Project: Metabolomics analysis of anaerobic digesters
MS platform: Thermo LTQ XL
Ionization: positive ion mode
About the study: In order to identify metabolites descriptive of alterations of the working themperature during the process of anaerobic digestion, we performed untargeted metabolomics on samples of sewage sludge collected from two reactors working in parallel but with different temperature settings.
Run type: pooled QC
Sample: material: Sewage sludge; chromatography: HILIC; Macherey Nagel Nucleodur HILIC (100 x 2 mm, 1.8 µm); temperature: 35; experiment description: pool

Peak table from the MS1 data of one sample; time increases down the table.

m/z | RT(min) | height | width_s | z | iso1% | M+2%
59.060 | 2.37 | 2.1e5 | 6 | - | - | -
52.087 | 2.37 | 1.1e4 | 7 | - | - | -
60.044 | 2.38 | 2.3e5 | 4 | - | - | -
158.153 | 2.41 | 1.0e4 | 38 | - | - | -
257.178 | 2.41 | 9.8e3 | 24 | - | - | -
286.118 | 2.41 | 9.7e3 | 37 | - | - | -
114.091 | 2.43 | 1.2e4 | 11 | - | - | -
60.044 | 2.44 | 2.2e5 | 9 | - | - | -
64.015 | 2.44 | 7.7e4 | 27 | - | - | -
81.987 | 2.44 | 1.2e4 | 31 | - | - | -
254.159 | 2.46 | 4.6e4 | 82 | - | - | -
165.113 | 2.46 | 1.1e4 | 10 | - | - | -
287.116 | 2.49 | 2.1e4 | 20 | - | - | -
79.989 | 2.51 | 2.8e5 | 5 | - | - | -
164.110 | 2.54 | 2.2e5 | 16 | - | - | -
87.044 | 2.55 | 8.9e3 | 7 | - | - | -
252.113 | 2.55 | 8.4e3 | 12 | - | - | -
275.277 | 2.57 | 2.3e4 | 63 | - | - | -
64.015 | 2.58 | 8.1e4 | 13 | - | - | -
83.060 | 2.58 | 2.0e4 | 22 | - | - | -
137.045 | 2.64 | 3.5e5 | 7 | - | - | -
79.989 | 2.64 | 2.9e5 | 7 | - | - | -
60.044 | 2.64 | 2.6e5 | 6 | - | - | -
59.060 | 2.64 | 2.3e5 | 10 | - | - | -
165.113 | 2.64 | 9.8e3 | 7 | - | - | -
146.980 | 2.69 | 1.8e4 | 31 | - | - | -
136.061 | 2.71 | 1.1e5 | 17 | - | - | -
164.109 | 2.74 | 2.2e5 | 12 | - | - | -
60.044 | 2.74 | 2.1e5 | 7 | - | - | -
114.091 | 2.83 | 1.6e4 | 25 | - | - | -
252.102 | 2.83 | 1.2e4 | 19 | - | - | -
105.090 | 2.83 | 1.2e4 | 18 | - | - | -
136.061 | 2.84 | 1.7e5 | 7 | - | - | -
287.116 | 2.84 | 2.0e4 | 18 | - | - | -
123.092 | 2.86 | 1.5e4 | 7 | - | - | -
227.175 | 2.87 | 3.4e4 | 44 | 1 | 19 | -
177.043 | 2.89 | 1.0e5 | 14 | - | - | -
71.037 | 2.90 | 9.4e3 | 35 | - | - | -
305.156 | 2.92 | 1.1e4 | 22 | - | - | -
452.393 | 2.92 | 9.1e3 | 41 | - | - | -
83.060 | 2.93 | 3.2e4 | 28 | - | - | -
165.113 | 2.93 | 1.1e4 | 8 | - | - | -
136.061 | 2.96 | 2.6e5 | 6 | - | - | -
114.091 | 2.96 | 1.6e4 | 9 | - | - | -
259.115 | 2.96 | 9.3e3 | 23 | - | - | -
287.115 | 3.00 | 1.9e4 | 9 | - | - | -
482.404 | 3.00 | 1.4e4 | 17 | - | - | -
81.044 | 3.03 | 1.0e4 | 9 | - | - | -
88.075 | 3.04 | 2.6e5 | 15 | - | - | -
290.268 | 3.04 | 9.3e3 | 31 | - | - | -
283.175 | 3.07 | 4.5e4 | 89 | - | - | -
300.201 | 3.10 | 7.6e4 | 119 | - | - | -
252.113 | 3.10 | 2.8e4 | 6 | - | - | -
181.027 | 3.10 | 1.3e4 | 16 | - | - | -
391.284 | 3.10 | 9.5e3 | 21 | - | - | -
252.123 | 3.18 | 1.0e4 | 19 | - | - | -
254.116 | 3.18 | 1.0e4 | 8 | - | - | -
267.046 | 3.18 | 8.8e3 | 15 | - | - | -
252.095 | 3.20 | 1.4e4 | 20 | - | - | -
252.097 | 3.20 | 1.0e4 | 17 | - | - | -
83.060 | 3.21 | 2.7e4 | 36 | - | - | -
268.097 | 3.21 | 2.0e4 | 26 | - | - | -
252.102 | 3.23 | 2.7e4 | 18 | - | - | -
268.096 | 3.23 | 1.6e4 | 8 | - | - | -
252.099 | 3.23 | 1.4e4 | 7 | - | - | -
268.114 | 3.23 | 1.1e4 | 7 | - | - | -
69.044 | 3.24 | 1.9e5 | 12 | - | - | -
269.107 | 3.24 | 1.8e5 | 40 | 1 | 6 | -
253.106 | 3.24 | 4.0e4 | 19 | - | - | -
145.097 | 3.27 | 8.1e4 | 20 | - | - | -
146.980 | 3.27 | 2.3e4 | 14 | - | - | -
200.902 | 3.27 | 1.0e4 | 26 | - | - | -
130.086 | 3.27 | 9.6e3 | 28 | - | - | -
537.214 | 3.27 | 8.5e3 | 11 | - | - | -
252.103 | 3.29 | 3.5e4 | 12 | - | - | -
101.071 | 3.29 | 1.1e4 | 27 | - | - | -
199.038 | 3.29 | 8.5e3 | 40 | - | - | -
175.020 | 3.29 | 8.5e3 | 10 | - | - | -
79.989 | 3.30 | 1.9e5 | 11 | - | - | -
148.096 | 3.30 | 5.7e4 | 31 | 1 | 7 | -
252.114 | 3.30 | 3.5e4 | 8 | - | - | -
128.070 | 3.30 | 2.7e4 | 17 | - | - | -
301.204 | 3.30 | 1.1e4 | 35 | - | - | -
142.016 | 3.37 | 6.8e4 | 105 | - | - | -
252.104 | 3.38 | 2.3e4 | 8 | - | - | -
69.044 | 3.40 | 2.6e5 | 7 | - | - | -
139.050 | 3.40 | 1.5e4 | 11 | - | - | -
60.044 | 3.41 | 2.0e5 | 18 | - | - | -
114.091 | 3.43 | 9.6e3 | 9 | - | - | -
74.096 | 3.44 | 1.0e5 | 10 | 1 | 4 | -
89.079 | 3.46 | 1.1e4 | 11 | - | - | -
69.044 | 3.49 | 2.9e5 | 5 | - | - | -
79.989 | 3.49 | 2.1e5 | 5 | - | - | -
268.109 | 3.52 | 2.7e4 | 31 | - | - | -
137.043 | 3.54 | 5.1e4 | 12 | - | - | -
268.111 | 3.54 | 2.7e4 | 14 | - | - | -
252.115 | 3.54 | 2.1e4 | 7 | - | - | -
252.104 | 3.54 | 1.7e4 | 9 | - | - | -
137.040 | 3.54 | 1.6e4 | 21 | - | - | -
286.120 | 3.54 | 1.2e4 | 22 | - | - | -
286.107 | 3.54 | 1.1e4 | 10 | - | - | -
79.989 | 3.55 | 2.5e5 | 10 | - | - | -
164.110 | 3.55 | 1.5e5 | 56 | - | - | -
59.060 | 3.55 | 8.9e4 | 11 | - | - | -
175.001 | 3.55 | 2.9e4 | 48 | - | - | -
157.993 | 3.58 | 1.5e4 | 27 | - | - | -
69.044 | 3.60 | 3.0e5 | 6 | - | - | -
60.044 | 3.60 | 2.0e5 | 11 | - | - | -
74.096 | 3.60 | 1.1e5 | 7 | 1 | 3 | -
269.101 | 3.61 | 2.4e4 | 43 | - | - | -
273.084 | 3.61 | 9.3e3 | 49 | - | - | -
118.086 | 3.61 | 8.6e3 | 30 | - | - | -
143.081 | 3.65 | 9.3e3 | 36 | - | - | -
163.017 | 3.66 | 2.2e4 | 42 | - | - | -
553.209 | 3.68 | 1.1e4 | 17 | - | - | -
224.114 | 3.71 | 1.8e4 | 52 | - | - | -
203.139 | 3.72 | 1.4e4 | 20 | - | - | -
69.044 | 3.74 | 3.1e5 | 6 | - | - | -
79.989 | 3.77 | 2.4e5 | 7 | - | - | -
60.044 | 3.77 | 1.9e5 | 7 | - | - | -
74.096 | 3.77 | 1.2e5 | 9 | - | - | -
59.060 | 3.77 | 1.0e5 | 5 | - | - | -
118.086 | 3.80 | 8.6e3 | 17 | - | - | -
137.043 | 3.82 | 4.1e4 | 5 | - | - | -
140.081 | 3.83 | 8.5e3 | 17 | - | - | -
241.942 | 3.83 | 8.2e3 | 22 | - | - | -
69.044 | 3.85 | 3.2e5 | 11 | - | - | -
79.989 | 3.85 | 2.3e5 | 7 | - | - | -
438.380 | 3.85 | 9.9e3 | 22 | - | - | -
60.044 | 3.86 | 2.0e5 | 10 | - | - | -
79.989 | 3.88 | 2.3e5 | 5 | - | - | -
164.110 | 3.89 | 1.4e5 | 5 | - | - | -
168.068 | 3.89 | 8.3e3 | 14 | - | - | -
138.049 | 3.91 | 1.7e5 | 49 | - | - | -
83.060 | 3.91 | 2.5e4 | 17 | - | - | -
136.999 | 3.91 | 8.5e3 | 73 | - | - | -
231.170 | 3.93 | 1.6e4 | 48 | - | - | -
137.092 | 3.94 | 9.4e3 | 50 | - | - | -
79.989 | 3.96 | 2.9e5 | 4 | - | - | -
111.066 | 3.96 | 1.1e4 | 22 | - | - | -
74.096 | 3.97 | 1.3e5 | 13 | - | - | -
138.042 | 3.99 | 3.0e4 | 65 | - | - | -
286.107 | 3.99 | 1.0e4 | 22 | - | - | -
112.050 | 3.99 | 9.9e3 | 19 | - | - | -
60.044 | 4.02 | 2.4e5 | 6 | - | - | -
272.100 | 4.02 | 1.8e4 | 40 | - | - | -
268.097 | 4.04 | 1.8e4 | 5 | - | - | -
137.054 | 4.04 | 1.0e4 | 9 | - | - | -
79.989 | 4.10 | 2.4e5 | 5 | - | - | -
60.044 | 4.10 | 2.3e5 | 5 | - | - | -
74.096 | 4.10 | 1.3e5 | 7 | - | - | -
253.093 | 4.10 | 5.2e4 | 67 | 1 | 14 | -
268.097 | 4.11 | 1.6e4 | 6 | - | - | -
70.048 | 4.11 | 8.8e3 | 5 | - | - | -
165.113 | 4.11 | 8.2e3 | 14 | - | - | -
137.043 | 4.13 | 4.5e4 | 9 | - | - | -
81.988 | 4.13 | 1.2e4 | 12 | - | - | -
263.009 | 4.16 | 8.4e3 | 26 | - | - | -
130.159 | 4.18 | 1.3e5 | 13 | - | - | -
164.110 | 4.19 | 1.5e5 | 25 | - | - | -
74.096 | 4.19 | 1.3e5 | 8 | 1 | 3 | -
538.198 | 4.21 | 8.5e3 | 13 | - | - | -
69.044 | 4.24 | 2.4e5 | 7 | - | - | -
60.044 | 4.24 | 2.2e5 | 16 | - | - | -
291.048 | 4.24 | 3.1e4 | 82 | - | - | -
288.117 | 4.24 | 8.7e3 | 27 | - | - | -
242.284 | 4.25 | 1.5e4 | 4 | - | - | -
162.946 | 4.25 | 1.1e4 | 76 | - | - | -
130.159 | 4.27 | 1.5e5 | 6 | - | - | -
81.988 | 4.32 | 1.2e4 | 13 | - | - | -
246.206 | 4.33 | 1.1e4 | 7 | - | - | -
124.086 | 4.38 | 1.4e4 | 14 | - | - | -
159.043 | 4.40 | 8.5e4 | 117 | - | - | -
151.096 | 4.41 | 2.1e4 | 135 | - | - | -
140.081 | 4.41 | 8.9e3 | 36 | - | - | -
189.123 | 4.41 | 8.7e3 | 32 | - | - | -
213.054 | 4.41 | 8.5e3 | 8 | - | - | -
164.110 | 4.43 | 1.7e5 | 7 | 1 | 4 | -
74.096 | 4.43 | 1.4e5 | 14 | - | - | -
344.227 | 4.49 | 6.0e4 | 97 | - | - | -
79.989 | 4.51 | 2.5e5 | 9 | - | - | -
268.096 | 4.52 | 9.3e3 | 10 | - | - | -
112.050 | 4.52 | 9.2e3 | 27 | - | - | -
164.037 | 4.52 | 8.6e3 | 43 | - | - | -
64.015 | 4.54 | 7.5e4 | 10 | - | - | -
60.044 | 4.55 | 2.3e5 | 7 | - | - | -
59.060 | 4.55 | 1.1e5 | 54 | - | - | -
137.048 | 4.55 | 2.1e4 | 8 | - | - | -
79.989 | 4.57 | 2.6e5 | 11 | - | - | -
226.180 | 4.58 | 3.8e4 | 26 | - | - | -
391.284 | 4.60 | 1.1e4 | 57 | - | - | -
118.086 | 4.60 | 9.0e3 | 13 | - | - | -
165.113 | 4.60 | 8.5e3 | 12 | - | - | -
130.159 | 4.62 | 1.4e5 | 16 | 1 | 5 | -
244.190 | 4.66 | 1.8e5 | 13 | 1 | 7 | -
226.180 | 4.66 | 6.2e4 | 5 | 1 | 11 | -
377.145 | 4.68 | 3.0e4 | 59 | - | - | -
268.097 | 4.68 | 1.6e4 | 4 | - | - | -
60.044 | 4.69 | 2.2e5 | 9 | - | - | -
164.110 | 4.69 | 2.1e5 | 17 | - | - | -
114.091 | 4.69 | 1.5e4 | 47 | - | - | -
141.032 | 4.69 | 1.3e4 | 22 | - | - | -
139.050 | 4.74 | 5.8e4 | 12 | - | - | -
137.058 | 4.74 | 9.3e3 | 26 | - | - | -
164.110 | 4.77 | 2.5e5 | 13 | - | - | -
74.096 | 4.77 | 1.4e5 | 44 | - | - | -
130.159 | 4.79 | 1.4e5 | 19 | - | - | -
242.080 | 4.79 | 2.1e4 | 102 | - | - | -
230.175 | 4.79 | 1.7e4 | 12 | - | - | -
89.079 | 4.79 | 1.5e4 | 30 | - | - | -
345.231 | 4.79 | 1.2e4 | 26 | - | - | -
193.143 | 4.79 | 1.2e4 | 72 | - | - | -
365.157 | 4.79 | 9.1e3 | 55 | - | - | -
212.164 | 4.80 | 8.9e3 | 8 | - | - | -
179.972 | 4.84 | 1.6e4 | 45 | - | - | -
225.054 | 4.87 | 4.7e4 | 116 | - | - | -
553.208 | 4.87 | 8.4e3 | 24 | - | - | -
171.149 | 4.88 | 9.0e4 | 138 | - | - | -
286.107 | 4.88 | 1.1e4 | 23 | - | - | -
112.050 | 4.88 | 1.0e4 | 9 | - | - | -
165.113 | 4.88 | 9.8e3 | 10 | - | - | -
79.989 | 4.90 | 3.5e5 | 15 | - | - | -
60.044 | 4.90 | 2.9e5 | 7 | - | - | -
114.091 | 4.90 | 1.4e4 | 12 | - | - | -
69.044 | 4.91 | 2.8e5 | 7 | - | - | -
111.066 | 4.91 | 1.3e4 | 29 | - | - | -
59.060 | 4.95 | 1.3e5 | 18 | - | - | -
69.044 | 4.96 | 2.6e5 | 7 | - | - | -
101.071 | 4.96 | 1.1e4 | 7 | - | - | -
114.091 | 4.99 | 1.7e4 | 9 | - | - | -
327.201 | 5.01 | 1.4e4 | 56 | - | - | -
164.110 | 5.07 | 2.6e5 | 9 | - | - | -
268.096 | 5.07 | 1.4e4 | 7 | 1 | 30 | -
288.117 | 5.12 | 9.8e3 | 18 | - | - | -
130.159 | 5.15 | 1.3e5 | 7 | - | - | -
64.015 | 5.20 | 1.6e5 | 11 | - | - | -
124.086 | 5.20 | 1.3e4 | 58 | - | - | -
286.106 | 5.24 | 1.4e4 | 24 | - | - | -
89.079 | 5.24 | 1.3e4 | 36 | - | - | -
60.044 | 5.26 | 2.8e5 | 7 | - | - | -
242.113 | 5.26 | 4.2e4 | 57 | - | - | -
126.066 | 5.27 | 9.0e4 | 34 | - | - | -
143.081 | 5.27 | 1.4e4 | 21 | - | - | -
111.066 | 5.29 | 1.5e4 | 17 | - | - | -
200.902 | 5.29 | 1.2e4 | 9 | - | - | -
164.056 | 5.29 | 1.1e4 | 14 | - | - | -
512.415 | 5.29 | 8.3e3 | 12 | - | - | -
175.107 | 5.30 | 2.1e4 | 20 | - | - | -
161.091 | 5.30 | 2.0e4 | 24 | - | - | -
69.044 | 5.32 | 3.1e5 | 17 | - | - | -
74.096 | 5.32 | 1.6e5 | 9 | - | - | -
181.027 | 5.34 | 1.1e4 | 11 | - | - | -
59.060 | 5.35 | 1.8e5 | 8 | - | - | -
272.196 | 5.37 | 9.2e3 | 27 | - | - | -
307.043 | 5.38 | 4.8e4 | 52 | 1 | 14 | -
284.098 | 5.38 | 1.2e4 | 57 | - | - | -
59.060 | 5.40 | 1.8e5 | 5 | - | - | -
69.044 | 5.41 | 2.8e5 | 4 | - | - | -
370.295 | 5.43 | 2.1e4 | 138 | - | - | -
399.260 | 5.43 | 2.0e4 | 19 | - | - | -
554.193 | 5.43 | 1.3e4 | 12 | - | - | -
475.326 | 5.43 | 1.1e4 | 12 | - | - | -
325.072 | 5.43 | 8.8e3 | 5 | - | - | -
424.363 | 5.43 | 8.7e3 | 19 | - | - | -
81.044 | 5.44 | 8.5e3 | 28 | - | - | -
371.227 | 5.44 | 8.5e3 | 15 | - | - | -
286.106 | 5.48 | 1.8e4 | 12 | - | - | -
199.001 | 5.48 | 1.6e4 | 68 | - | - | -
123.092 | 5.48 | 9.2e3 | 9 | - | - | -
59.060 | 5.49 | 2.5e5 | 4 | - | - | -
60.044 | 5.51 | 3.3e5 | 16 | 1 | 1 | -
64.015 | 5.51 | 2.5e5 | 14 | - | - | -
126.066 | 5.51 | 9.1e4 | 13 | - | - | -
81.987 | 5.51 | 2.7e4 | 32 | - | - | -
268.097 | 5.51 | 1.5e4 | 19 | - | - | -
131.081 | 5.51 | 8.9e3 | 60 | - | - | -
114.091 | 5.52 | 1.8e4 | 22 | - | - | -
242.284 | 5.54 | 1.4e4 | 8 | - | - | -
69.044 | 5.55 | 3.5e5 | 5 | - | - | -
286.123 | 5.55 | 1.6e4 | 26 | - | - | -
113.071 | 5.55 | 1.1e4 | 27 | - | - | -
286.107 | 5.57 | 2.0e4 | 25 | - | - | -
64.015 | 5.58 | 1.9e5 | 5 | - | - | -
172.152 | 5.58 | 1.0e4 | 6 | - | - | -
267.172 | 5.58 | 9.5e3 | 35 | - | - | -
112.050 | 5.60 | 1.4e4 | 16 | - | - | -
89.079 | 5.61 | 1.1e4 | 24 | - | - | -
286.128 | 5.61 | 1.0e4 | 9 | - | - | -
269.080 | 5.66 | 3.5e4 | 45 | - | - | -
279.159 | 5.66 | 1.2e4 | 21 | - | - | -
69.044 | 5.68 | 3.2e5 | 11 | - | - | -
59.060 | 5.69 | 2.5e5 | 13 | - | - | -
246.206 | 5.69 | 1.5e4 | 20 | - | - | -
145.097 | 5.69 | 1.3e4 | 14 | - | - | -
69.044 | 5.71 | 2.9e5 | 5 | - | - | -
288.116 | 5.71 | 1.2e4 | 27 | - | - | -
163.017 | 5.72 | 1.9e4 | 74 | - | - | -
113.045 | 5.72 | 8.7e3 | 47 | - | - | -
177.032 | 5.74 | 5.6e4 | 64 | - | - | -
165.113 | 5.74 | 2.4e4 | 8 | - | - | -
380.191 | 5.74 | 1.1e4 | 14 | - | - | -
111.066 | 5.74 | 9.4e3 | 28 | - | - | -
363.164 | 5.74 | 9.3e3 | 12 | - | - | -
205.118 | 5.75 | 1.7e4 | 21 | - | - | -
64.015 | 5.77 | 2.3e5 | 11 | - | - | -
199.180 | 5.77 | 1.7e4 | 149 | - | - | -
83.060 | 5.78 | 2.8e4 | 67 | - | - | -
286.096 | 5.78 | 9.7e3 | 30 | - | - | -
251.069 | 5.81 | 1.1e4 | 12 | - | - | -
129.065 | 5.81 | 8.6e3 | 19 | - | - | -
123.092 | 5.83 | 1.2e4 | 6 | - | - | -
96.921 | 5.83 | 9.3e3 | 6 | - | - | -
228.196 | 5.83 | 8.2e3 | 55 | - | - | -
81.988 | 5.84 | 2.9e4 | 32 | - | - | -
60.044 | 5.88 | 3.4e5 | 14 | - | - | -
165.109 | 5.88 | 2.0e4 | 16 | - | - | -
251.077 | 5.88 | 1.2e4 | 34 | - | - | -
308.170 | 5.88 | 9.0e3 | 11 | - | - | -
59.060 | 5.91 | 3.0e5 | 9 | - | - | -
112.050 | 5.91 | 1.9e5 | 5 | - | - | -
83.060 | 5.91 | 3.2e4 | 36 | - | - | -
286.102 | 5.91 | 1.7e4 | 33 | - | - | -
286.122 | 5.92 | 2.6e4 | 10 | - | - | -
394.352 | 5.92 | 8.8e3 | 22 | - | - | -
368.028 | 5.94 | 6.8e4 | 69 | - | - | -
286.106 | 5.94 | 3.0e4 | 35 | - | - | -
114.091 | 5.94 | 1.5e4 | 8 | - | - | -
168.068 | 5.94 | 1.1e4 | 78 | - | - | -
388.254 | 5.95 | 6.8e4 | 40 | 1 | 17 | -
409.183 | 5.95 | 1.1e4 | 23 | - | - | -
452.393 | 5.95 | 9.4e3 | 5 | - | - | -
378.321 | 5.95 | 8.6e3 | 45 | - | - | -
74.096 | 5.97 | 1.4e5 | 5 | - | - | -
325.072 | 5.97 | 1.5e4 | 26 | - | - | -
143.081 | 5.97 | 1.2e4 | 40 | - | - | -
137.045 | 5.98 | 2.3e5 | 12 | - | - | -
69.044 | 6.01 | 3.5e5 | 8 | 1 | 2 | -
147.076 | 6.01 | 1.1e4 | 8 | - | - | -
129.065 | 6.01 | 8.7e3 | 20 | - | - | -
74.096 | 6.03 | 1.3e5 | 6 | - | - | -
114.091 | 6.03 | 1.9e4 | 28 | - | - | -
423.995 | 6.03 | 1.1e4 | 15 | - | - | -
476.309 | 6.03 | 1.0e4 | 12 | - | - | -
288.110 | 6.04 | 1.5e5 | 55 | 1 | 8 | -
269.100 | 6.04 | 9.7e3 | 27 | - | - | -
287.117 | 6.06 | 2.8e5 | 49 | 1 | 7 | 4
165.109 | 6.06 | 2.1e4 | 7 | - | - | -
164.106 | 6.06 | 9.7e3 | 5 | - | - | -
101.071 | 6.07 | 2.2e4 | 40 | - | - | -
124.086 | 6.07 | 1.8e4 | 47 | - | - | -
325.072 | 6.07 | 1.8e4 | 9 | - | - | -
159.043 | 6.07 | 1.0e4 | 15 | - | - | -
152.056 | 6.12 | 1.6e5 | 5 | - | - | -
114.091 | 6.12 | 1.0e4 | 7 | - | - | -
112.896 | 6.12 | 8.7e3 | 7 | - | - | -
140.001 | 6.13 | 1.8e4 | 35 | - | - | -
286.120 | 6.15 | 3.5e4 | 25 | - | - | -
364.091 | 6.15 | 1.4e4 | 41 | - | - | -
326.066 | 6.15 | 1.2e4 | 42 | - | - | -
554.209 | 6.15 | 1.2e4 | 11 | - | - | -
268.097 | 6.16 | 3.7e4 | 9 | - | - | -
60.044 | 6.18 | 2.6e5 | 8 | - | - | -
286.107 | 6.18 | 4.0e4 | 25 | - | - | -
146.980 | 6.18 | 3.8e4 | 77 | - | - | -
144.982 | 6.19 | 1.1e5 | 89 | - | - | -
81.988 | 6.19 | 3.9e4 | 15 | - | - | -
200.023 | 6.19 | 9.6e3 | 33 | - | - | -
118.086 | 6.21 | 3.3e4 | 36 | - | - | -
404.249 | 6.21 | 3.0e4 | 19 | - | - | -
386.238 | 6.21 | 2.9e4 | 24 | 1 | 26 | -
286.104 | 6.21 | 2.5e4 | 6 | - | - | -
289.113 | 6.21 | 1.5e4 | 12 | - | - | -
326.067 | 6.21 | 1.4e4 | 35 | - | - | -
571.219 | 6.21 | 1.4e4 | 23 | - | - | -
267.172 | 6.21 | 9.0e3 | 11 | - | - | -
553.208 | 6.22 | 4.3e4 | 19 | - | - | -
441.342 | 6.22 | 1.2e4 | 16 | - | - | -
286.128 | 6.24 | 1.3e4 | 27 | - | - | -
516.246 | 6.25 | 1.5e4 | 12 | - | - | -
286.130 | 6.25 | 1.0e4 | 10 | - | - | -
165.109 | 6.27 | 2.7e4 | 10 | - | - | -
60.044 | 6.29 | 2.7e5 | 12 | - | - | -
286.123 | 6.29 | 2.2e4 | 14 | - | - | -
124.087 | 6.29 | 1.1e4 | 9 | - | - | -
268.097 | 6.30 | 3.1e4 | 7 | 1 | 28 | -
89.079 | 6.30 | 1.1e4 | 31 | - | - | -
609.175 | 6.30 | 1.1e4 | 20 | - | - | -
554.213 | 6.30 | 9.5e3 | 8 | - | - | -
515.242 | 6.32 | 4.9e4 | 9 | - | - | -
101.071 | 6.32 | 3.2e4 | 25 | - | - | -
269.106 | 6.32 | 1.8e4 | 16 | - | - | -
333.263 | 6.32 | 1.1e4 | 6 | - | - | -
328.063 | 6.32 | 8.3e3 | 14 | - | - | -
513.203 | 6.33 | 6.1e4 | 20 | 1 | 19 | 11
286.107 | 6.33 | 2.2e4 | 14 | - | - | -
325.073 | 6.33 | 2.0e4 | 23 | - | - | -
318.300 | 6.33 | 1.9e4 | 18 | - | - | -
653.135 | 6.33 | 9.6e3 | 16 | - | - | -
166.072 | 6.35 | 1.4e4 | 25 | - | - | -
81.520 | 6.36 | 1.1e4 | 17 | - | - | -
